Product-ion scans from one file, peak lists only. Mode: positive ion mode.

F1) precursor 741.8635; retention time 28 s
| m/z | rel. int. |
|---|---|
| 416.9748 | 100 |

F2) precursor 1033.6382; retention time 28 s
| m/z | rel. int. |
|---|---|
| 414.2727 | 56 |
| 415.2546 | 66 |
| 441.2715 | 84 |
| 485.2972 | 65 |
| 502.3241 | 58 |
| 503.3043 | 82 |
| 543.7134 | 49 |
| 573.3552 | 82 |
| 583.6979 | 47 |
| 608.3950 | 59 |
| 811.4949 | 76 |
| 835.4938 | 53 |
| 855.5331 | 100 |
| 960.6089 | 70 |
| 986.6071 | 78 |
| 987.6071 | 64 |

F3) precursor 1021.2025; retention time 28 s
| m/z | rel. int. |
|---|---|
| 414.2688 | 60 |
| 415.2639 | 49 |
| 441.2712 | 100 |
| 490.6357 | 54 |
| 503.3095 | 42 |
| 547.3417 | 66 |
| 723.4443 | 56 |
| 784.4872 | 64 |
| 854.5391 | 63 |
| 960.6086 | 61 |
| 986.6052 | 58 |
| 987.5969 | 54 |

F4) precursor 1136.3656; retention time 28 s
| m/z | rel. int. |
|---|---|
| 441.2718 | 67 |
| 458.2975 | 65 |
| 485.2942 | 81 |
| 546.3521 | 68 |
| 573.3509 | 66 |
| 617.3754 | 64 |
| 632.3906 | 59 |
| 634.4024 | 83 |
| 661.4053 | 69 |
| 722.4598 | 60 |
| 811.5010 | 71 |
| 854.5359 | 95 |
| 872.5429 | 74 |
| 986.6138 | 83 |
| 1031.6420 | 68 |
| 1048.6562 | 94 |
| 1074.6656 | 81 |
| 1118.6923 | 100 |

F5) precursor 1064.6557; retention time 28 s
| m/z | rel. int. |
|---|---|
| 414.2726 | 99 |
| 441.2711 | 100 |
| 542.9651 | 94 |

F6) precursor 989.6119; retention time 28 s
| m/z | rel. int. |
|---|---|
| 414.2699 | 38 |
| 441.2722 | 92 |
| 458.2959 | 37 |
| 485.2964 | 47 |
| 502.3229 | 37 |
| 547.3397 | 37 |
| 590.3725 | 44 |
| 617.3729 | 40 |
| 661.4021 | 42 |
| 723.4473 | 38 |
| 766.4906 | 39 |
| 793.4703 | 40 |
| 811.4968 | 39 |
| 828.5191 | 38 |
| 854.5389 | 100 |
| 898.5605 | 37 |
| 960.5865 | 49 |
| 986.6122 | 43 |

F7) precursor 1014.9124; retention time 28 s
| m/z | rel. int. |
|---|---|
| 415.2608 | 37 |
| 441.2701 | 60 |
| 459.2812 | 54 |
| 485.2976 | 100 |
| 546.3544 | 44 |
| 547.3383 | 49 |
| 590.3713 | 53 |
| 608.6597 | 42 |
| 678.4236 | 56 |
| 696.4573 | 50 |
| 900.5546 | 57 |
| 942.9055 | 51 |
| 986.6096 | 69 |

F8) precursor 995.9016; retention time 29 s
| m/z | rel. int. |
|---|---|
| 414.2706 | 41 |
| 415.2560 | 29 |
| 441.2716 | 100 |
| 459.2835 | 54 |
| 502.3234 | 24 |
| 530.3242 | 26 |
| 547.3362 | 23 |
| 554.1415 | 31 |
| 617.3708 | 26 |
| 635.3929 | 47 |
| 705.4236 | 33 |
| 723.4401 | 38 |
| 761.6710 | 24 |
| 811.5010 | 31 |
| 855.5211 | 35 |
| 898.5608 | 42 |
| 899.5526 | 33 |
| 987.6047 | 34 |

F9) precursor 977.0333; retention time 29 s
| m/z | rel. int. |
|---|---|
| 414.2689 | 38 |
| 415.2552 | 53 |
| 441.2726 | 100 |
| 458.2965 | 38 |
| 459.2871 | 42 |
| 485.2971 | 94 |
| 547.3372 | 43 |
| 573.3510 | 39 |
| 591.3669 | 49 |
| 679.4276 | 38 |
| 722.4590 | 37 |
| 784.4895 | 48 |
| 810.5101 | 39 |
| 811.5015 | 39 |
| 854.5323 | 37 |
| 855.5342 | 46 |
| 898.5575 | 43 |
| 960.5970 | 39 |

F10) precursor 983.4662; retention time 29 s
| m/z | rel. int. |
|---|---|
| 414.2693 | 43 |
| 415.2570 | 82 |
| 441.2701 | 100 |
| 459.2823 | 36 |
| 485.2975 | 31 |
| 503.3085 | 37 |
| 529.3246 | 38 |
| 547.3320 | 73 |
| 590.3762 | 27 |
| 634.4067 | 35 |
| 635.3928 | 28 |
| 661.3983 | 27 |
| 679.4288 | 33 |
| 784.4893 | 34 |
| 854.5320 | 39 |
| 916.5692 | 33 |
| 960.5972 | 71 |

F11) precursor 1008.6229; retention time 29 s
| m/z | rel. int. |
|---|---|
| 409.6108 | 51 |
| 441.2708 | 71 |
| 459.2801 | 59 |
| 527.3074 | 61 |
| 529.3296 | 55 |
| 546.3533 | 62 |
| 547.3367 | 71 |
| 679.4246 | 67 |
| 680.4171 | 66 |
| 696.4435 | 67 |
| 811.5042 | 74 |
| 854.5336 | 100 |
| 916.5576 | 76 |
| 942.5758 | 97 |
| 969.7671 | 76 |
| 986.6168 | 81 |

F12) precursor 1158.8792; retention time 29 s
| m/z | rel. int. |
|---|---|
| 414.2730 | 23 |
| 441.2693 | 100 |
| 485.2999 | 29 |
| 573.3447 | 30 |
| 605.1190 | 20 |
| 619.3987 | 23 |
| 686.1600 | 21 |
| 810.5310 | 22 |
| 812.5035 | 27 |
| 828.5040 | 24 |
| 854.5331 | 26 |
| 855.5215 | 22 |
| 1018.1075 | 27 |
| 1074.6625 | 35 |
| 1118.6768 | 28 |
| 1119.6931 | 39 |

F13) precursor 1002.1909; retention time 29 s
| m/z | rel. int. |
|---|---|
| 412.5201 | 68 |
| 415.2498 | 88 |
| 441.2701 | 84 |
| 443.6851 | 50 |
| 458.2967 | 58 |
| 502.3237 | 70 |
| 529.3237 | 58 |
| 591.3708 | 63 |
| 679.4252 | 72 |
| 723.4592 | 77 |
| 810.5127 | 60 |
| 811.4980 | 67 |
| 828.5152 | 66 |
| 872.5494 | 59 |
| 898.5496 | 100 |
| 943.5651 | 75 |

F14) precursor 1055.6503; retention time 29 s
| m/z | rel. int. |
|---|---|
| 441.2710 | 90 |
| 458.2980 | 31 |
| 459.2840 | 30 |
| 485.2970 | 100 |
| 502.3221 | 36 |
| 503.3134 | 30 |
| 529.3235 | 42 |
| 547.3412 | 29 |
| 573.3516 | 34 |
| 661.3955 | 33 |
| 722.4516 | 30 |
| 942.5895 | 46 |
| 943.5703 | 31 |
| 960.6027 | 46 |
| 986.6061 | 39 |
| 987.6011 | 35 |
| 1004.6237 | 38 |
| 1030.6381 | 39 |

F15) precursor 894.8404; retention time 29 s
| m/z | rel. int. |
|---|---|
| 415.2576 | 80 |
| 441.2700 | 100 |
| 458.2983 | 31 |
| 459.2835 | 76 |
| 485.2994 | 77 |
| 503.3098 | 71 |
| 529.3217 | 51 |
| 547.3401 | 67 |
| 591.3612 | 35 |
| 608.3855 | 31 |
| 635.3907 | 66 |
| 678.4268 | 28 |
| 679.4177 | 33 |
| 723.4434 | 32 |
| 784.4841 | 33 |
| 811.5026 | 35 |
| 828.5173 | 29 |
| 854.5309 | 32 |

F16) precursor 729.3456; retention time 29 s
| m/z | rel. int. |
|---|---|
| 415.2541 | 52 |
| 441.2693 | 37 |
| 443.6258 | 22 |
| 444.2796 | 21 |
| 459.2842 | 100 |
| 461.6849 | 21 |
| 502.3231 | 27 |
| 503.3098 | 40 |
| 546.3502 | 21 |
| 547.3357 | 41 |
| 564.3618 | 38 |
| 607.6355 | 24 |
| 635.3903 | 85 |
| 652.4167 | 35 |
| 653.2238 | 22 |

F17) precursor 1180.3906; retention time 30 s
| m/z | rel. int. |
|---|---|
| 573.3482 | 89 |
| 766.4767 | 100 |
| 972.7711 | 89 |
| 1048.6528 | 93 |
| 1107.4987 | 97 |

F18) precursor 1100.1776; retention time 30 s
| m/z | rel. int. |
|---|---|
| 441.2723 | 100 |
| 458.2978 | 32 |
| 485.2987 | 39 |
| 546.3528 | 34 |
| 547.3440 | 44 |
| 573.3518 | 42 |
| 590.3823 | 31 |
| 591.3646 | 44 |
| 617.3755 | 30 |
| 661.3994 | 31 |
| 705.4344 | 43 |
| 766.4839 | 31 |
| 784.4966 | 41 |
| 810.5053 | 47 |
| 855.5300 | 38 |
| 942.5892 | 50 |
| 1048.6588 | 48 |
| 1075.6606 | 34 |

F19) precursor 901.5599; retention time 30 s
| m/z | rel. int. |
|---|---|
| 414.2686 | 34 |
| 415.2580 | 80 |
| 441.2717 | 98 |
| 459.2834 | 100 |
| 485.2986 | 80 |
| 502.3228 | 28 |
| 503.3079 | 60 |
| 547.3346 | 38 |
| 591.3649 | 63 |
| 635.3883 | 30 |
| 679.4207 | 31 |
| 696.4382 | 29 |
| 784.5013 | 28 |
| 810.5095 | 60 |
| 828.5161 | 33 |
| 872.5472 | 70 |
| 898.5542 | 31 |
| 899.5562 | 36 |

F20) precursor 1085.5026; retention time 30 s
| m/z | rel. int. |
|---|---|
| 441.2726 | 100 |
| 458.2949 | 32 |
| 485.2983 | 80 |
| 503.3095 | 37 |
| 573.3466 | 34 |
| 634.4023 | 34 |
| 661.4066 | 37 |
| 766.4858 | 41 |
| 811.5107 | 33 |
| 854.5315 | 40 |
| 960.5830 | 32 |
| 986.6114 | 52 |
| 1004.6318 | 45 |
| 1031.6448 | 83 |
| 1048.6462 | 44 |
| 1074.6692 | 42 |
| 1075.6469 | 36 |
| 1085.4928 | 38 |

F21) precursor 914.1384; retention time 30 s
| m/z | rel. int. |
|---|---|
| 414.2702 | 45 |
| 415.2548 | 36 |
| 441.2704 | 100 |
| 459.2818 | 42 |
| 485.2969 | 26 |
| 502.3226 | 42 |
| 503.3119 | 38 |
| 564.3566 | 23 |
| 652.4057 | 27 |
| 661.3919 | 25 |
| 678.4269 | 27 |
| 749.4604 | 27 |
| 767.4698 | 39 |
| 793.4732 | 27 |
| 810.5106 | 26 |
| 828.5166 | 35 |
| 855.5233 | 32 |

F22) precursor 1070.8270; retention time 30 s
| m/z | rel. int. |
|---|---|
| 441.2720 | 67 |
| 458.2968 | 71 |
| 485.2993 | 69 |
| 502.3239 | 87 |
| 529.3236 | 81 |
| 573.3518 | 76 |
| 617.3782 | 92 |
| 678.4311 | 64 |
| 766.4830 | 91 |
| 767.4769 | 65 |
| 811.5114 | 64 |
| 898.5526 | 71 |
| 900.5468 | 68 |
| 960.5960 | 66 |
| 986.6276 | 100 |
| 987.6027 | 69 |
| 1005.6219 | 65 |
| 1048.6499 | 78 |

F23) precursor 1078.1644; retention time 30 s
| m/z | rel. int. |
|---|---|
| 415.2585 | 48 |
| 441.2700 | 96 |
| 485.2989 | 100 |
| 502.3258 | 35 |
| 503.3112 | 52 |
| 529.3265 | 46 |
| 547.3345 | 44 |
| 573.3461 | 37 |
| 590.3754 | 51 |
| 591.3712 | 36 |
| 679.4179 | 37 |
| 767.4738 | 35 |
| 898.5616 | 92 |
| 986.6198 | 95 |
| 987.6079 | 46 |
| 1030.6394 | 92 |
| 1031.6388 | 38 |
| 1074.6738 | 46 |

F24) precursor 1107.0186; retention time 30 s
| m/z | rel. int. |
|---|---|
| 415.2541 | 100 |
| 441.2689 | 73 |
| 459.2788 | 73 |
| 485.2971 | 75 |
| 502.3253 | 59 |
| 503.3089 | 59 |
| 529.3333 | 64 |
| 546.3475 | 81 |
| 634.4030 | 81 |
| 723.4532 | 68 |
| 766.4786 | 69 |
| 812.7048 | 62 |
| 838.2789 | 62 |
| 855.5308 | 74 |
| 986.6175 | 68 |
| 1030.6240 | 76 |
| 1075.6582 | 73 |
| 1093.6610 | 67 |

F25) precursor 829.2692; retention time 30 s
| m/z | rel. int. |
|---|---|
| 401.1742 | 65 |
| 415.2547 | 100 |
| 441.2711 | 87 |
| 466.9883 | 53 |
| 485.3004 | 88 |
| 502.3276 | 61 |
| 547.3368 | 66 |
| 577.8707 | 73 |
| 679.4092 | 59 |
| 755.8594 | 70 |
| 810.5020 | 75 |

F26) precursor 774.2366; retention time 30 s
| m/z | rel. int. |
|---|---|
| 404.8576 | 61 |
| 415.2552 | 50 |
| 459.2756 | 51 |
| 503.3103 | 100 |
| 591.3676 | 99 |
| 635.3900 | 63 |
| 651.3898 | 50 |
| 679.4075 | 55 |
| 696.4494 | 73 |
| 723.4397 | 70 |
| 767.4742 | 58 |

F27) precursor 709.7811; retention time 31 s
| m/z | rel. int. |
|---|---|
| 415.2570 | 100 |
| 459.2843 | 92 |
| 503.3095 | 100 |
| 522.2329 | 68 |
| 558.8334 | 73 |
| 568.8642 | 78 |
| 601.6168 | 85 |

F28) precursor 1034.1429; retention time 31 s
| m/z | rel. int. |
|---|---|
| 414.2693 | 35 |
| 415.2572 | 44 |
| 441.2708 | 97 |
| 459.2826 | 37 |
| 485.2995 | 29 |
| 503.3106 | 33 |
| 546.3466 | 39 |
| 590.3736 | 32 |
| 678.4312 | 32 |
| 784.4879 | 33 |
| 855.5381 | 34 |
| 898.5628 | 36 |
| 899.5557 | 100 |
| 986.6042 | 32 |
| 987.5989 | 44 |
| 1030.6327 | 39 |
| 1031.6277 | 36 |
| 1032.6423 | 30 |

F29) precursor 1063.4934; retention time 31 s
| m/z | rel. int. |
|---|---|
| 414.2723 | 35 |
| 441.2714 | 100 |
| 458.2978 | 36 |
| 485.2982 | 33 |
| 503.3120 | 49 |
| 575.3618 | 27 |
| 661.3943 | 32 |
| 679.4066 | 30 |
| 722.4453 | 29 |
| 810.5150 | 32 |
| 828.5157 | 36 |
| 855.5269 | 39 |
| 898.5609 | 38 |
| 942.5680 | 41 |
| 960.5963 | 38 |
| 987.6133 | 44 |
| 1030.6410 | 35 |
| 1031.6519 | 36 |

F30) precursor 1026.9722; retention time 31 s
| m/z | rel. int. |
|---|---|
| 415.2533 | 75 |
| 441.2715 | 48 |
| 459.2794 | 27 |
| 485.2989 | 51 |
| 502.3192 | 27 |
| 529.3230 | 100 |
| 590.3776 | 27 |
| 661.3976 | 28 |
| 678.4294 | 46 |
| 696.4340 | 31 |
| 784.4980 | 28 |
| 898.5588 | 35 |
| 907.5446 | 27 |
| 942.5807 | 43 |
| 960.5907 | 40 |
| 986.6257 | 29 |
| 987.6242 | 34 |
| 997.3006 | 27 |

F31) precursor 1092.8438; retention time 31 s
| m/z | rel. int. |
|---|---|
| 415.2583 | 73 |
| 441.2714 | 75 |
| 503.3074 | 48 |
| 590.3762 | 88 |
| 591.3713 | 80 |
| 635.3900 | 61 |
| 679.4226 | 65 |
| 743.2604 | 59 |
| 828.5305 | 57 |
| 854.5377 | 100 |
| 899.5523 | 70 |
| 987.5963 | 71 |
| 994.5729 | 57 |
| 1003.6329 | 58 |

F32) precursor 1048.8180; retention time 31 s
| m/z | rel. int. |
|---|---|
| 414.2746 | 60 |
| 441.2702 | 87 |
| 529.3250 | 71 |
| 573.3522 | 84 |
| 608.3827 | 69 |
| 723.4468 | 76 |
| 766.4847 | 61 |
| 767.4784 | 100 |
| 854.5369 | 88 |
| 856.5286 | 69 |
| 1009.8072 | 66 |

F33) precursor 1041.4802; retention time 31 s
| m/z | rel. int. |
|---|---|
| 411.7211 | 53 |
| 441.2711 | 80 |
| 459.2870 | 75 |
| 485.3047 | 78 |
| 486.2896 | 60 |
| 529.3229 | 77 |
| 547.3387 | 100 |
| 573.3513 | 55 |
| 617.5259 | 67 |
| 634.4039 | 78 |
| 635.3857 | 63 |
| 670.1038 | 55 |
| 740.4740 | 61 |
| 767.4389 | 71 |
| 943.5740 | 87 |
| 986.6038 | 72 |
| 1030.6556 | 85 |

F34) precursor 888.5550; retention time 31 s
| m/z | rel. int. |
|---|---|
| 415.2536 | 75 |
| 441.2718 | 74 |
| 485.3002 | 62 |
| 503.3077 | 100 |
| 678.4276 | 73 |
| 723.4669 | 69 |
| 724.4277 | 62 |
| 811.4928 | 99 |
| 818.8677 | 80 |
| 872.5499 | 88 |

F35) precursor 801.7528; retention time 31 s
| m/z | rel. int. |
|---|---|
| 415.2515 | 100 |
| 459.2808 | 79 |
| 502.3247 | 73 |
| 520.3323 | 79 |
| 635.3912 | 96 |
| 768.4727 | 84 |

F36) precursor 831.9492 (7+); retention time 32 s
| m/z | rel. int. |
|---|---|
| 459.2881 | 57 |
| 547.3375 | 81 |
| 632.7216 | 55 |
| 650.4100 | 68 |
| 1049.6799 | 75 |
| 1422.7711 | 74 |
| 1577.9333 | 78 |
| 1607.6011 | 76 |
| 4760.5996 | 84 |
| 4975.2886 | 93 |
| 5527.9248 | 100 |

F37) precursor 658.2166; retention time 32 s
| m/z | rel. int. |
|---|---|
| 415.2581 | 67 |
| 547.3317 | 100 |
| 591.3658 | 79 |

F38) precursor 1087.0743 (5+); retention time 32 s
| m/z | rel. int. |
|---|---|
| 637.6388 | 63 |
| 1156.5007 | 68 |
| 1220.6816 | 73 |
| 1232.8594 | 71 |
| 2500.0142 | 78 |
| 5285.3765 | 100 |

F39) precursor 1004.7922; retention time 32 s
| m/z | rel. int. |
|---|---|
| 415.2565 | 94 |
| 427.7701 | 74 |
| 441.2678 | 85 |
| 485.2960 | 69 |
| 573.3605 | 72 |
| 580.2703 | 65 |
| 943.5771 | 100 |

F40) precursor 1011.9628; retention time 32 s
| m/z | rel. int. |
|---|---|
| 406.3336 | 61 |
| 441.2719 | 100 |
| 485.3004 | 65 |
| 553.0081 | 75 |
| 720.4436 | 82 |
| 911.2333 | 82 |

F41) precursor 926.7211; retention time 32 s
| m/z | rel. int. |
|---|---|
| 541.3554 | 94 |
| 547.3330 | 80 |
| 590.3881 | 93 |
| 598.7035 | 81 |
| 621.4036 | 81 |
| 723.4399 | 100 |
| 846.1314 | 100 |

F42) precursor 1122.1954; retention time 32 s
| m/z | rel. int. |
|---|---|
| 441.2755 | 100 |
| 985.4785 | 67 |

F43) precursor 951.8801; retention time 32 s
| m/z | rel. int. |
|---|---|
| 441.2701 | 100 |
| 589.4952 | 71 |
| 679.4354 | 77 |
| 690.7921 | 70 |

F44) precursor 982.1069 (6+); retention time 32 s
| m/z | rel. int. |
|---|---|
| 782.3115 | 75 |
| 1004.6204 | 65 |
| 1119.7052 | 72 |
| 1295.7675 | 69 |
| 1510.2223 | 72 |
| 1686.4653 | 67 |
| 2953.5295 | 100 |

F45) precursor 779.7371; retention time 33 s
| m/z | rel. int. |
|---|---|
| 984.6913 | 67 |
| 1136.6978 | 69 |
| 1638.2091 | 67 |
| 2308.8347 | 82 |
| 3341.0793 | 85 |
| 3552.9878 | 82 |
| 4410.2471 | 89 |
| 4864.2148 | 100 |

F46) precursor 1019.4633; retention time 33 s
| m/z | rel. int. |
|---|---|
| 414.3968 | 79 |
| 762.1985 | 100 |

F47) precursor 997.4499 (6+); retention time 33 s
| m/z | rel. int. |
|---|---|
| 541.0128 | 65 |
| 582.7634 | 65 |
| 799.4949 | 72 |
| 961.5759 | 66 |
| 988.0720 | 72 |
| 1331.8417 | 71 |
| 1555.5320 | 77 |
| 4538.5229 | 100 |

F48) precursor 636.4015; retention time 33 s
| m/z | rel. int. |
|---|---|
| 415.2601 | 100 |
| 503.3155 | 81 |
| 590.3718 | 76 |
| 591.3564 | 88 |

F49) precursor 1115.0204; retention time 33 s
| m/z | rel. int. |
|---|---|
| 404.2790 | 86 |
| 967.5936 | 100 |

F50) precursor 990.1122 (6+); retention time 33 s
| m/z | rel. int. |
|---|---|
| 401.4793 | 53 |
| 419.1055 | 63 |
| 436.4211 | 55 |
| 559.1641 | 73 |
| 772.2449 | 87 |
| 1134.6234 | 78 |
| 2440.5098 | 88 |
| 2765.2236 | 97 |
| 3817.9871 | 88 |
| 5646.8726 | 100 |

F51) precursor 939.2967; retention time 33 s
| m/z | rel. int. |
|---|---|
| 493.1418 | 83 |
| 541.5864 | 83 |
| 583.7473 | 84 |
| 672.2900 | 87 |
| 850.7694 | 100 |

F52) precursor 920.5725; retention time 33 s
| m/z | rel. int. |
|---|---|
| 504.3287 | 100 |
| 577.2346 | 91 |
| 597.2081 | 90 |
| 643.1136 | 90 |
| 677.2422 | 94 |
| 741.9780 | 95 |
| 764.4642 | 95 |

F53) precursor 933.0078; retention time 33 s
| m/z | rel. int. |
|---|---|
| 494.3142 | 91 |
| 606.9885 | 80 |
| 895.6614 | 100 |

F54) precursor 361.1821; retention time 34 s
| m/z | rel. int. |
|---|---|
| 76.0710 | 3 |
| 175.1188 | 3 |
| 185.0822 | 3 |
| 214.0066 | 12 |
| 215.1137 | 10 |
| 238.0097 | 3 |
| 242.0004 | 3 |
| 361.1822 | 100 |

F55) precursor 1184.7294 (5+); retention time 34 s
| m/z | rel. int. |
|---|---|
| 489.6525 | 67 |
| 691.6349 | 66 |
| 764.3702 | 74 |
| 1127.0145 | 77 |
| 2219.9580 | 94 |
| 2280.1035 | 84 |
| 2303.9624 | 98 |
| 2313.8123 | 82 |
| 4472.7827 | 97 |
| 4937.9165 | 100 |

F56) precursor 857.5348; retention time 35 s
| m/z | rel. int. |
|---|---|
| 520.8070 | 87 |
| 735.1204 | 100 |

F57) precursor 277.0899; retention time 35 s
| m/z | rel. int. |
|---|---|
| 80.9480 | 20 |
| 82.9450 | 18 |
| 90.9765 | 5 |
| 140.0683 | 100 |
| 277.0887 | 16 |

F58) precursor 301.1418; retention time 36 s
| m/z | rel. int. |
|---|---|
| 62.9452 | 2 |
| 96.9218 | 32 |
| 134.0182 | 3 |
| 140.0683 | 4 |
| 144.1183 | 2 |
| 164.0297 | 4 |
| 164.9309 | 37 |
| 165.0322 | 9 |
| 176.0298 | 15 |
| 176.0662 | 20 |
| 186.9122 | 66 |
| 198.9742 | 4 |
| 204.9231 | 4 |
| 232.9190 | 2 |
| 243.0042 | 4 |
| 254.8994 | 43 |
| 269.0791 | 2 |
| 301.1412 | 100 |

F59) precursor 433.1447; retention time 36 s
| m/z | rel. int. |
|---|---|
| 90.9768 | 19 |
| 104.1069 | 16 |
| 158.9641 | 24 |
| 159.9669 | 4 |
| 160.9683 | 7 |
| 176.0417 | 4 |
| 198.9748 | 4 |
| 221.0193 | 18 |
| 226.9518 | 39 |
| 228.9559 | 33 |
| 229.9823 | 5 |
| 260.8450 | 6 |
| 280.0920 | 100 |
| 297.9675 | 5 |
| 328.8539 | 7 |
| 374.0369 | 31 |
| 375.0410 | 58 |
| 376.0347 | 6 |

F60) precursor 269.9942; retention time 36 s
| m/z | rel. int. |
|---|---|
| 134.0190 | 100 |

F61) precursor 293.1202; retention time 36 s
| m/z | rel. int. |
|---|---|
| 98.9196 | 5 |
| 118.0862 | 32 |
| 119.0900 | 13 |
| 140.0684 | 100 |
| 145.1561 | 3 |
| 164.9307 | 7 |
| 175.1196 | 8 |
| 176.1221 | 16 |
| 177.0256 | 4 |
| 180.9038 | 4 |
| 186.9126 | 13 |
| 246.8677 | 14 |
| 293.1201 | 5 |

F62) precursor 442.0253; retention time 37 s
| m/z | rel. int. |
|---|---|
| 374.0372 | 100 |

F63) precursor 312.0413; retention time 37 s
| m/z | rel. int. |
|---|---|
| 164.9302 | 9 |
| 176.0084 | 7 |
| 176.0295 | 19 |
| 176.0412 | 7 |
| 176.0660 | 100 |
| 184.9378 | 7 |
| 186.9120 | 4 |
| 244.0112 | 8 |
| 244.8704 | 8 |

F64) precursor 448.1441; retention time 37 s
| m/z | rel. int. |
|---|---|
| 106.9508 | 23 |
| 108.9488 | 14 |
| 174.9379 | 13 |
| 175.9410 | 9 |
| 176.0290 | 10 |
| 176.0657 | 100 |
| 176.9364 | 13 |
| 177.0249 | 24 |
| 242.9255 | 32 |
| 243.9287 | 23 |
| 244.8702 | 83 |
| 244.9238 | 28 |
| 254.8992 | 49 |
| 280.0929 | 12 |
| 312.0025 | 10 |
| 312.8586 | 40 |
| 374.0375 | 37 |
| 390.0117 | 38 |

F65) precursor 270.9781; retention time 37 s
| m/z | rel. int. |
|---|---|
| 135.0029 | 100 |
| 186.9122 | 6 |
| 202.8860 | 54 |
| 220.8965 | 13 |

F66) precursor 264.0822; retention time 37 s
| m/z | rel. int. |
|---|---|
| 112.8960 | 3 |
| 134.0188 | 27 |
| 146.9821 | 5 |
| 164.9299 | 4 |
| 168.9641 | 6 |
| 190.0089 | 2 |
| 206.0555 | 21 |
| 216.0612 | 9 |
| 228.0375 | 9 |
| 246.0713 | 20 |
| 264.0819 | 100 |

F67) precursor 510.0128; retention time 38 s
| m/z | rel. int. |
|---|---|
| 374.0373 | 100 |
| 390.0117 | 4 |
| 396.0199 | 14 |

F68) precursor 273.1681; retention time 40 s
| m/z | rel. int. |
|---|---|
| 273.1673 | 100 |

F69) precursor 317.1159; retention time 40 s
| m/z | rel. int. |
|---|---|
| 59.9825 | 5 |
| 64.9633 | 5 |
| 119.8813 | 6 |
| 168.9640 | 9 |
| 180.9039 | 100 |
| 196.8782 | 56 |
| 202.8865 | 33 |
| 219.0848 | 6 |
| 228.0373 | 13 |
| 270.8730 | 22 |

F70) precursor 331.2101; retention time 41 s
| m/z | rel. int. |
|---|---|
| 54.9323 | 1 |
| 62.0024 | 1 |
| 75.0970 | 1 |
| 129.1216 | 1 |
| 219.0832 | 8 |
| 247.7614 | 1 |
| 262.8419 | 2 |
| 331.2093 | 100 |

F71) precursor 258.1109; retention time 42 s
| m/z | rel. int. |
|---|---|
| 104.1071 | 100 |
| 184.0731 | 3 |
| 258.1106 | 41 |

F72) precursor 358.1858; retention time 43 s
| m/z | rel. int. |
|---|---|
| 175.1192 | 7 |
| 184.0736 | 100 |

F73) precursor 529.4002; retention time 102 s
| m/z | rel. int. |
|---|---|
| 184.0735 | 100 |
| 529.3964 | 3 |

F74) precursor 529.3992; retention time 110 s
| m/z | rel. int. |
|---|---|
| 104.1071 | 33 |
| 184.0734 | 100 |
| 511.3876 | 7 |
| 529.4007 | 15 |

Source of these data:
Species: Homo sapiens
MS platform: Thermo Q Exactive Orbitrap
Sample: extract: butanol-methanol 1:1; strain: 22Rv1; genotype: wild type control; material: prostate cancer cells; chromatography: Reversed phase; Acquity CSH C18 (100 x 2.1mm, 1.7um); condition: 22rv1_CTL
Study: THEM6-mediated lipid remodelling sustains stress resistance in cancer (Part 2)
